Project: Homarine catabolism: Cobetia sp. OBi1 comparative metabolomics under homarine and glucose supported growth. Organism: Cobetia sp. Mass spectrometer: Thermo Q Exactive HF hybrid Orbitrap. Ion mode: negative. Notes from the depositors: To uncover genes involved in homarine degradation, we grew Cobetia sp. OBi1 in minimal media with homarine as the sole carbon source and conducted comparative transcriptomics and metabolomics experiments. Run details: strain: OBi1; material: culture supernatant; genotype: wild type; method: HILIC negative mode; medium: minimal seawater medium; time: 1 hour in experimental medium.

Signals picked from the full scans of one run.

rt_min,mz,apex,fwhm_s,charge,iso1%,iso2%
8.00,135.944,9.6e5,8,-,-,-
8.03,172.958,3.6e6,30,-,-,-
8.04,61.987,5.8e6,14,-,-,-
8.04,137.986,3.3e6,15,1,2,-
8.04,154.947,1.3e6,33,-,-,-
8.04,80.964,7.3e5,9,-,-,-
8.07,145.051,8.7e5,10,-,-,-
8.07,65.013,7.8e5,9,-,-,-
8.07,81.045,5.0e5,18,-,-,-
8.11,95.979,1.1e6,70,-,-,-
8.26,96.976,7.2e5,6,-,-,-
8.34,98.966,4.7e5,16,-,-,-
8.35,96.969,1.1e6,16,-,-,-
8.35,134.894,8.9e5,17,-,-,-
8.35,153.039,6.1e5,16,-,-,-
8.37,82.029,5.7e5,11,-,-,-
8.37,209.934,4.9e5,20,-,-,-
8.40,149.045,8.1e5,10,1,10,-
8.41,109.040,1.3e6,12,-,-,-
8.43,208.935,4.8e6,20,-,-,-
8.43,210.932,2.1e6,20,-,-,-
8.44,83.024,1.9e6,16,-,-,-
8.44,107.036,1.0e6,5,-,-,-
8.44,136.051,4.8e5,10,-,-,-
8.46,109.040,1.4e6,3,-,-,-
8.46,145.051,8.2e5,11,-,-,-
8.46,65.013,7.2e5,11,-,-,-
8.46,92.024,6.7e5,11,-,-,-
8.46,68.013,4.7e5,11,-,-,-
8.47,61.987,4.8e6,18,-,-,-
8.49,187.097,9.3e5,15,1,12,-
8.49,288.910,5.0e5,26,-,-,-
8.54,286.913,9.8e5,26,-,-,-
8.57,80.964,1.4e6,28,-,-,-
8.60,61.987,5.6e6,16,-,-,-
8.60,88.003,6.6e5,13,-,-,-
8.72,96.976,8.1e5,13,-,-,-
8.75,116.928,6.2e5,57,-,-,-
8.77,95.979,1.1e6,31,-,-,-
8.77,137.940,9.6e5,32,1,5,-
8.77,130.040,5.7e5,10,-,-,-
8.77,121.051,4.9e5,13,-,-,-
8.80,176.994,9.6e5,15,-,-,-
8.80,96.976,7.4e5,5,-,-,-
8.84,61.987,5.0e6,12,-,-,-
8.89,411.058,8.5e5,167,-,-,-
8.91,131.036,4.9e5,4,-,-,-
8.92,96.976,7.6e5,6,-,-,-
8.94,83.024,1.0e6,11,-,-,-
8.97,177.981,4.9e5,12,-,-,-
9.00,167.057,7.5e5,14,-,-,-
9.09,129.019,1.2e6,14,-,-,-
9.09,80.964,7.9e5,13,-,-,-
9.09,190.991,4.6e5,14,-,-,-
9.17,96.977,7.2e5,10,-,-,-
9.18,107.035,1.7e6,6,1,6,-
9.18,83.024,1.3e6,6,-,-,-
9.18,82.040,4.8e5,5,-,-,-
9.18,92.024,4.8e5,5,-,-,-
9.20,61.987,5.1e6,20,-,-,-
9.26,96.976,7.1e5,5,-,-,-
9.27,230.013,4.2e6,15,1,9,5
9.27,115.003,2.8e6,14,1,4,-
9.29,71.013,8.1e5,17,-,-,-
9.43,80.964,7.9e5,27,-,-,-
9.46,61.987,4.7e6,6,-,-,-
9.46,141.066,3.0e6,13,1,7,-
9.47,95.975,6.7e5,17,-,-,-
9.55,61.987,4.7e6,14,-,-,-
9.63,106.040,8.4e6,6,1,6,-
9.63,107.035,2.7e6,4,-,-,-
9.63,109.040,1.7e6,7,-,-,-
9.63,132.056,1.6e6,5,-,-,-
9.63,91.029,1.1e6,15,-,-,-
9.63,145.051,1.1e6,3,-,-,-
9.63,120.056,7.7e5,5,-,-,-
9.63,130.040,7.0e5,4,-,-,-
9.63,131.036,6.9e5,4,-,-,-
9.63,148.051,6.2e5,6,-,-,-
9.63,121.051,6.1e5,4,-,-,-
9.63,171.067,6.0e5,5,-,-,-
9.63,136.051,6.0e5,6,-,-,-
9.63,92.024,5.9e5,6,-,-,-
9.63,105.045,5.6e5,16,-,-,-
9.63,118.040,5.5e5,5,-,-,-
9.63,134.035,5.5e5,6,-,-,-
9.63,157.051,5.4e5,4,-,-,-
9.63,133.051,4.7e5,5,-,-,-
9.64,96.976,7.5e5,13,-,-,-
9.64,68.013,5.2e5,14,-,-,-
9.74,131.036,5.4e5,7,-,-,-
9.75,96.976,7.6e5,8,-,-,-
9.83,128.032,2.7e6,14,1,3,5
9.91,137.940,1.3e6,117,-,-,-
9.94,61.987,4.5e6,16,-,-,-
9.96,96.976,8.5e5,25,-,-,-
10.03,116.928,6.5e5,76,-,-,-
10.05,194.906,4.9e5,222,-,-,-
10.08,145.051,8.5e5,12,-,-,-
10.08,65.013,6.0e5,5,-,-,-
10.08,82.029,6.0e5,7,-,-,-
10.08,130.040,5.1e5,10,-,-,-
10.09,83.024,1.6e6,9,-,-,-
10.09,171.067,5.0e5,11,-,-,-
10.09,68.013,4.8e5,9,-,-,-
10.09,148.051,4.7e5,11,-,-,-
10.09,131.036,4.6e5,11,-,-,-
10.11,135.944,3.0e6,142,-,-,-
10.31,61.987,4.5e6,19,-,-,-
10.35,91.029,8.4e5,26,-,-,-
10.39,96.976,6.9e5,6,-,-,-
10.41,80.964,6.8e5,25,-,-,-
10.52,155.059,6.3e5,33,-,-,-
10.56,131.036,4.6e5,7,-,-,-
10.60,165.019,8.2e6,15,1,9,-
10.60,121.029,2.9e6,14,1,9,-
10.60,83.024,1.3e6,15,-,-,-
10.63,96.976,7.3e5,15,-,-,-
10.77,80.964,6.7e5,9,-,-,-
10.80,83.024,1.3e6,13,-,-,-
10.81,292.892,4.9e5,101,-,-,-
10.83,154.947,3.2e6,135,-,-,-
10.83,232.925,1.5e6,161,-,-,-
10.83,96.976,8.3e5,10,-,-,-
10.83,174.954,6.4e5,171,-,-,-
10.84,172.958,8.7e6,183,-,-,-
10.84,173.957,8.7e5,207,-,-,-
10.84,310.903,6.9e5,98,-,-,-
10.86,61.987,4.4e6,20,-,-,-
10.86,76.969,2.9e6,292,-,-,-
10.87,94.980,2.2e7,299,-,-,-
10.87,107.035,2.1e6,10,-,-,-
10.87,132.056,1.2e6,26,-,-,-
10.87,91.029,8.3e5,32,1,6,-
10.87,96.976,7.9e5,16,-,-,-
10.87,131.036,5.6e5,7,-,-,-
10.87,121.051,5.5e5,9,-,-,-
10.87,120.056,5.3e5,25,-,-,-
10.87,105.045,4.8e5,23,-,-,-
10.89,80.964,8.0e5,8,-,-,-
10.94,95.979,1.2e6,194,-,-,-
10.95,351.042,3.9e6,13,1,12,-
11.00,61.987,4.2e6,19,-,-,-
11.00,80.964,7.4e5,30,-,-,-
11.11,92.024,5.0e5,18,-,-,-
11.12,83.024,1.5e6,18,-,-,-
11.12,109.040,1.2e6,34,-,-,-
11.14,229.018,1.6e6,16,1,11,-
11.23,61.987,4.0e6,11,-,-,-
11.39,146.045,3.1e6,12,1,5,-
11.45,61.987,5.3e6,36,-,-,-
11.50,107.035,1.4e6,10,-,-,-
11.50,80.964,7.7e5,9,-,-,-
11.61,154.947,3.0e6,74,-,-,-
11.62,96.976,7.6e5,39,-,-,-
11.62,80.964,7.1e5,11,-,-,-
11.73,166.014,8.0e5,11,-,-,-
11.81,91.029,7.4e5,5,-,-,-
11.81,80.964,7.0e5,5,-,-,-
11.88,83.024,1.7e6,19,-,-,-
11.88,132.056,1.3e6,84,-,-,-
11.88,145.051,1.1e6,4,-,-,-
11.88,120.056,6.3e5,4,-,-,-
11.88,130.040,5.9e5,4,-,-,-
11.88,163.062,5.8e5,4,-,-,-
11.88,134.035,5.1e5,20,-,-,-
11.89,165.019,8.0e5,13,1,12,-
12.03,77.054,5.2e5,10,-,-,-
12.05,121.044,8.0e6,10,1,5,1
12.05,61.987,3.2e6,8,-,-,-
12.05,117.018,5.6e5,11,-,-,-
12.07,171.016,2.4e6,12,1,3,6
12.22,61.987,3.4e6,24,-,-,-
12.40,352.147,9.5e5,12,-,-,-
12.40,375.132,5.2e5,13,-,-,-
12.41,353.150,7.1e6,12,1,1,2
12.41,416.146,6.1e5,12,-,-,-
12.46,103.003,7.1e5,11,-,-,-
12.48,83.024,1.2e6,18,1,5,-
12.48,91.029,7.7e5,34,-,-,-
12.49,65.013,5.8e5,9,-,-,-
12.54,61.987,3.0e6,8,-,-,-
12.59,165.019,1.1e6,12,1,11,-
12.63,133.013,6.6e5,6,-,-,-
12.65,80.964,9.8e5,73,-,-,-
12.68,61.987,3.1e6,19,-,-,-
12.70,133.013,9.7e5,4,1,5,-
12.71,107.035,1.5e6,16,-,-,-
12.81,94.992,4.7e5,29,-,-,-
12.84,200.986,1.1e6,13,-,-,-
12.87,94.992,5.5e5,7,-,-,-
13.00,61.987,3.0e6,6,-,-,-
13.01,94.992,6.6e5,11,-,-,-
13.01,90.970,5.2e5,118,-,-,-
13.11,65.013,9.2e5,5,-,-,-
13.30,61.996,6.9e5,63,-,-,-
13.30,374.953,6.2e5,13,1,20,-
13.31,61.987,2.8e6,8,-,-,-
13.35,200.986,2.7e7,13,1,8,4
13.35,99.989,4.0e6,12,-,-,-
